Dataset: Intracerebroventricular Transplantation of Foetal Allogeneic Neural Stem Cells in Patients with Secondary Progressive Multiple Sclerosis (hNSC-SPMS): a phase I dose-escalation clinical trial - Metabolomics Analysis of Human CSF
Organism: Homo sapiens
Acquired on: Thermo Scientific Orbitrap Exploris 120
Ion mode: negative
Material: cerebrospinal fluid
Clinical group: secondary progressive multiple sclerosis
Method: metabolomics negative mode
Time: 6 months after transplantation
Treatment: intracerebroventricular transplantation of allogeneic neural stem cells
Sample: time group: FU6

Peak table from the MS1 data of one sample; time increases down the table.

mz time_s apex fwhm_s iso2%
669.299 200 7.5e4 2 -
631.078 200 1.4e6 4 69
595.102 200 8.7e5 2 39
78.919 200 4.7e5 18 -
68.996 200 3.8e5 4 -
881.083 200 1.3e5 2 -
160.911 200 8.8e4 1 -
309.174 200 8.2e4 1 -
365.265 201 1.2e6 2 -
523.134 201 1.5e5 2 -
879.086 201 1.3e5 1 -
160.038 201 1.0e5 19 -
256.846 201 9.0e4 1 -
824.145 201 4.9e5 2 38
677.550 201 3.7e5 4 -
443.242 201 2.8e5 4 -
136.863 201 2.6e5 2 -
588.342 201 2.1e5 2 -
160.937 201 1.8e5 11 -
569.329 201 1.5e5 1 -
524.112 201 1.4e5 4 -
429.213 201 1.0e5 2 -
146.035 201 8.6e4 5 -
269.249 201 3.4e5 4 -
627.557 201 2.1e5 1 -
589.336 201 1.9e5 4 -
180.034 201 1.4e5 1 -
441.263 201 8.0e4 1 -
467.287 201 2.8e5 4 -
477.289 201 2.2e5 3 -
873.650 201 1.4e5 2 -
103.040 201 1.0e5 5 -
594.376 201 8.5e4 4 -
465.307 201 7.8e4 3 -
732.067 202 1.5e5 3 -
507.369 202 9.8e4 2 -
163.040 202 8.8e4 3 -
731.066 202 1.3e5 4 -
729.553 202 1.2e5 2 -
281.249 202 1.2e5 4 -
702.597 202 1.1e5 4 -
611.526 202 9.2e4 2 -
567.089 202 7.9e4 4 -
455.231 202 4.4e5 2 -
473.385 202 4.3e5 2 -
613.541 202 4.2e5 3 -
582.104 202 3.8e5 3 18
533.352 202 3.2e5 3 -
617.482 202 2.9e5 2 -
167.038 202 2.9e5 3 -
641.573 202 2.7e5 2 -
683.583 202 2.6e5 2 -
561.365 202 1.8e5 1 -
365.164 202 1.6e5 3 -
611.384 202 1.2e5 4 -
535.413 202 1.2e5 3 -
831.693 202 1.1e5 1 -
420.296 202 8.4e4 1 -
874.652 202 7.8e4 1 -
599.526 202 6.6e4 2 -
817.177 202 2.3e5 5 -
655.421 203 1.8e5 1 -
445.239 203 1.2e5 4 -
821.116 203 5.7e5 2 75
587.339 203 4.8e5 4 -
822.166 203 2.3e5 2 54
679.547 203 1.4e5 3 -
313.165 203 6.4e4 2 -
795.147 203 8.9e5 2 81
857.093 203 4.8e5 1 102
99.926 203 2.5e5 3 -
371.066 203 2.0e5 3 -
653.459 203 1.6e5 1 -
419.151 203 1.4e5 3 -
884.113 203 1.3e5 1 -
631.078 203 1.2e5 1 -
821.566 203 8.8e4 3 -
128.035 203 6.9e4 3 -
172.958 204 1.1e5 3 -
901.181 204 1.0e5 7 -
735.145 204 8.0e4 1 -
877.106 204 7.0e4 1 -
137.892 204 9.1e4 2 -
837.186 204 3.4e5 6 -
748.166 204 2.6e5 3 -
611.133 204 1.9e5 4 44
818.178 204 1.3e5 6 -
729.178 205 5.8e5 4 35
815.179 205 4.3e5 6 -
900.182 205 2.4e5 5 -
951.125 205 5.0e5 5 72
269.249 205 3.5e5 2 -
653.088 206 1.4e5 4 -
160.937 206 1.4e5 2 -
725.143 206 7.0e4 5 -
655.086 206 6.5e4 4 -
871.110 206 1.8e5 4 -
874.106 206 1.1e5 4 -
787.108 206 9.0e4 2 -
190.885 206 8.2e4 6 -
825.142 206 8.7e4 4 -
862.075 206 4.1e5 3 48
654.090 206 1.0e5 3 -
804.161 206 7.3e4 5 -
895.155 207 1.2e6 3 30
861.074 207 4.6e5 3 -
737.123 207 1.8e5 2 54
611.097 207 1.6e5 2 39
873.108 207 1.4e5 4 -
168.989 207 8.6e4 9 -
80.917 207 3.9e5 1 -
835.132 207 1.1e5 4 62
894.157 208 1.4e6 3 -
929.133 208 1.1e6 3 -
931.131 208 1.1e6 4 41
803.106 208 7.5e5 3 59
519.104 208 7.5e5 2 28
579.125 208 5.4e5 2 24
555.080 208 2.2e5 2 70
447.064 208 2.0e5 2 -
403.092 208 1.4e5 2 -
959.150 208 1.3e5 2 -
565.109 208 1.2e5 2 -
582.123 208 8.6e4 2 -
705.097 208 7.2e4 3 -
857.093 208 3.7e5 2 74
821.116 208 2.2e5 2 53
475.132 208 1.5e5 2 -
731.067 208 9.4e4 3 -
511.108 208 8.2e4 2 -
535.153 208 7.5e4 1 -
707.094 208 8.4e4 2 -
877.106 208 1.0e5 2 -
795.147 209 8.7e5 2 76
126.905 209 5.7e5 8 -
123.902 209 5.6e5 8 -
822.166 209 2.2e5 2 43
366.222 209 1.0e5 6 -
248.582 209 1.1e5 5 -
201.906 209 7.1e4 13 -
393.296 209 6.3e4 12 -
423.074 209 1.4e5 13 -
793.168 209 1.4e5 5 45
497.093 210 1.3e6 18 -
371.066 210 3.3e5 4 -
89.024 210 2.9e5 3 -
160.937 210 1.7e5 3 -
667.141 210 1.4e5 4 37
94.981 210 1.2e5 14 -
295.264 210 1.1e5 2 -
536.381 210 1.0e5 3 -
746.168 210 1.0e5 4 -
149.061 210 8.7e4 3 -
647.110 210 8.0e4 9 -
299.026 210 3.2e5 5 -
745.118 210 1.3e5 1 33
781.094 210 1.2e5 1 87
119.947 210 1.1e5 14 -
481.098 210 8.9e4 2 -
300.026 211 6.6e4 4 -
326.188 211 1.4e5 11 -
930.133 211 8.0e5 7 -
960.150 211 6.5e4 3 -
957.152 211 2.7e5 3 -
631.114 211 6.5e4 2 -
956.151 212 2.7e5 4 -
824.145 212 4.1e5 2 46
761.150 212 4.0e5 2 50
373.045 212 2.6e5 3 21
879.085 212 2.1e5 2 73
160.937 212 1.3e5 1 -
673.150 212 6.5e4 3 -
225.008 212 7.9e4 3 -
161.914 213 2.0e5 12 -
855.113 213 7.6e4 3 -
68.996 213 3.2e5 7 -
283.032 213 1.6e5 2 -
92.022 213 9.2e4 3 -
733.165 213 9.0e4 3 -
755.240 213 8.1e4 4 -
349.055 213 6.3e4 15 -
499.090 213 6.6e5 18 -
149.010 213 6.1e5 5 -
803.160 213 4.9e5 3 48
343.171 213 2.3e5 11 -
951.234 213 1.2e5 5 -
789.145 213 9.8e4 2 -
298.156 213 7.3e4 14 -
588.342 213 6.7e4 6 -
465.307 213 6.5e4 2 -
167.045 213 6.3e4 5 -
159.939 214 6.0e5 4 -
968.224 214 2.8e5 4 52
74.991 214 8.7e4 5 -
367.215 214 7.4e4 12 -
171.831 214 7.0e4 3 -
136.863 214 3.3e5 11 -
315.082 214 2.2e5 6 -
92.928 214 1.7e5 12 -
822.166 214 6.9e4 4 -
839.082 214 6.4e4 2 76
797.145 214 2.4e5 3 -
669.121 214 2.3e5 8 -
579.070 214 9.1e4 4 -
759.170 214 8.6e4 3 -
93.019 214 7.7e4 5 -
126.905 214 5.5e5 3 -
94.925 214 1.1e5 12 -
366.250 214 8.3e4 15 -
425.071 214 7.5e4 13 -
884.112 215 7.0e4 2 70
857.093 215 6.4e5 2 94
731.066 215 9.5e4 2 -
799.144 215 8.4e4 3 -
821.116 215 2.3e5 2 58
952.235 215 1.0e5 7 -
671.118 215 8.8e4 3 -
161.022 215 6.2e4 6 -
735.144 215 3.0e5 2 79
89.024 215 2.9e5 4 -
341.174 216 7.1e5 11 -
136.863 216 3.2e5 1 -
316.080 216 7.6e4 5 -
449.340 216 1.7e5 3 33
874.107 216 7.0e4 3 -
118.918 217 1.9e5 8 -
218.852 217 8.8e4 3 -
748.149 217 8.6e5 2 45
685.152 217 6.5e5 2 37
136.863 217 3.9e5 5 -
667.141 217 2.7e5 2 52
256.846 217 2.0e5 6 -
474.388 217 1.0e5 5 -
216.854 218 1.3e6 8 -
134.865 218 7.1e5 12 -
803.087 218 5.4e5 2 56
505.051 218 3.2e5 3 -
295.264 218 1.1e5 4 -
217.854 218 3.3e5 12 -
127.897 218 2.3e5 9 -
752.145 218 7.9e4 2 -
132.868 218 1.3e6 18 -
126.905 218 4.6e5 6 -
134.866 218 4.0e5 10 -
112.988 218 4.0e5 4 -
158.871 218 2.4e5 8 -
123.902 218 1.4e6 6 -
118.933 218 7.0e5 11 -
125.900 218 5.9e5 10 -
806.135 218 5.7e5 4 52
861.074 218 2.2e5 2 66
214.859 218 1.6e5 11 -
160.868 218 1.2e5 9 -
507.049 218 9.4e4 2 -
655.159 218 6.3e4 4 -
114.936 219 3.7e5 8 -
82.954 219 1.6e5 13 -
153.869 219 1.0e5 6 -
523.062 219 1.0e5 3 -
392.309 219 1.0e5 4 -
365.088 219 9.4e4 1 -
445.239 219 9.1e4 2 -
163.039 219 7.2e4 2 -
141.017 219 1.2e6 12 -
137.892 219 1.2e5 11 -
136.893 219 6.5e4 2 -
125.899 219 3.9e5 8 -
115.004 219 3.0e5 9 -
734.117 219 1.5e5 2 -
281.249 219 8.8e4 2 -
747.135 219 1.0e6 4 -
857.093 219 4.3e5 2 109
731.066 219 2.9e5 2 -
804.106 219 2.4e5 3 -
201.957 219 1.5e5 8 -
371.138 219 1.1e5 2 -
256.236 219 1.0e5 5 -
836.133 219 1.0e5 2 -
221.067 219 9.1e4 3 -
115.040 219 9.1e4 2 -
818.592 220 1.4e5 3 -
300.026 220 8.1e4 1 -
732.118 220 3.1e5 2 -
805.105 220 2.3e5 2 -
824.116 220 2.2e5 2 -
537.150 220 2.0e5 3 -
407.266 220 1.6e5 7 -
824.145 220 1.3e6 2 38
821.117 220 5.2e5 2 49
761.150 220 5.1e5 1 -
316.079 220 4.7e5 2 -
762.150 220 4.6e5 2 29
801.197 220 4.0e5 3 -
731.121 220 3.8e5 2 -
753.103 220 2.9e5 2 -
611.383 220 2.6e5 5 -
599.060 220 2.4e5 2 -
576.161 220 2.4e5 3 -
581.050 220 2.4e5 2 -
512.362 220 2.4e5 5 -
581.104 220 2.2e5 1 -
522.083 220 1.9e5 7 -
425.185 220 1.9e5 2 -
821.211 220 1.5e5 1 -
595.117 220 1.4e5 2 -
820.563 220 1.4e5 4 -
136.892 221 1.1e6 13 -
818.213 221 1.0e6 4 -
277.051 221 4.6e5 4 -
317.072 221 4.2e5 3 -
135.895 221 4.2e5 3 -
211.046 221 2.9e5 3 -
808.193 221 2.9e5 3 -
247.044 221 2.5e5 4 -
389.077 221 1.6e5 2 -
118.933 221 8.6e5 7 -
226.062 221 4.9e5 3 -
92.022 221 4.5e5 2 -
582.158 221 2.4e5 3 -
298.046 221 1.4e6 3 -
275.054 221 1.3e6 4 -
150.009 221 1.3e6 4 -
159.939 221 1.1e6 11 -
299.099 221 1.0e6 5 -
243.053 221 8.7e5 3 -
74.991 221 7.0e5 4 -
299.026 221 5.4e5 5 -
321.063 221 3.4e5 4 -
802.196 221 3.3e5 3 -
93.001 221 2.8e5 4 -
173.025 221 2.4e5 4 -
781.093 221 2.0e5 1 -
845.611 221 2.0e5 3 -
448.064 221 1.8e5 4 -
594.375 221 1.7e5 4 -
137.892 221 1.5e5 3 -
653.459 221 1.4e5 4 -
241.039 221 5.8e5 4 -
419.152 221 4.5e5 2 -
315.058 221 4.4e5 3 -
824.185 221 3.6e5 3 -
285.083 221 2.5e5 4 -
74.990 221 2.5e5 4 -
468.289 221 1.9e5 6 -
265.148 221 1.9e5 5 -
285.065 221 1.7e5 4 -
373.045 222 6.7e5 7 25
365.164 222 5.2e5 5 -
156.945 222 4.8e5 11 -
846.204 222 2.7e5 3 -
443.242 222 2.3e5 9 -
371.138 222 2.3e5 2 -
465.110 222 1.9e5 5 -
151.006 222 8.5e5 2 -
447.064 222 4.8e5 3 -
521.083 222 4.4e5 5 -
389.094 222 3.6e5 3 -
227.022 222 3.1e5 3 -
421.148 222 2.3e5 2 -
587.339 222 2.1e5 6 -
317.079 222 1.9e5 4 -
467.287 222 6.9e5 8 -
800.197 222 4.6e5 4 -
167.044 222 3.4e5 4 -
160.937 222 3.2e5 4 -
169.034 222 2.8e5 3 -
253.075 222 2.4e5 2 -
930.133 222 2.3e5 5 -
132.900 222 2.2e5 3 -
445.239 222 1.2e5 2 -
99.926 222 5.8e5 8 -
168.037 222 3.4e5 1 -
524.062 222 1.2e5 2 -
135.042 222 1.1e5 4 -
299.081 223 4.0e5 3 -
656.123 223 2.5e5 2 -
929.133 223 2.4e5 4 -
655.123 223 3.6e5 2 -
677.104 223 2.0e5 2 -
68.996 223 1.5e5 5 -
236.096 223 1.3e5 3 -
748.148 223 1.1e6 2 46
745.118 223 4.1e5 2 -
747.116 223 1.6e5 5 -
141.017 224 1.3e6 1 -
879.085 224 8.1e5 2 -
881.085 224 7.5e5 2 -
880.086 224 7.3e5 2 -
824.146 224 6.6e5 2 -
523.062 224 3.9e5 2 -
763.149 224 2.1e5 2 -
509.064 224 1.7e5 2 -
166.994 224 3.6e5 8 -
731.121 224 1.5e5 3 -
827.144 224 1.3e5 2 -
753.103 224 1.2e5 2 -
656.069 224 1.2e5 3 -
762.150 224 2.1e5 2 -
732.067 224 1.1e5 1 -
859.091 224 3.0e5 2 -
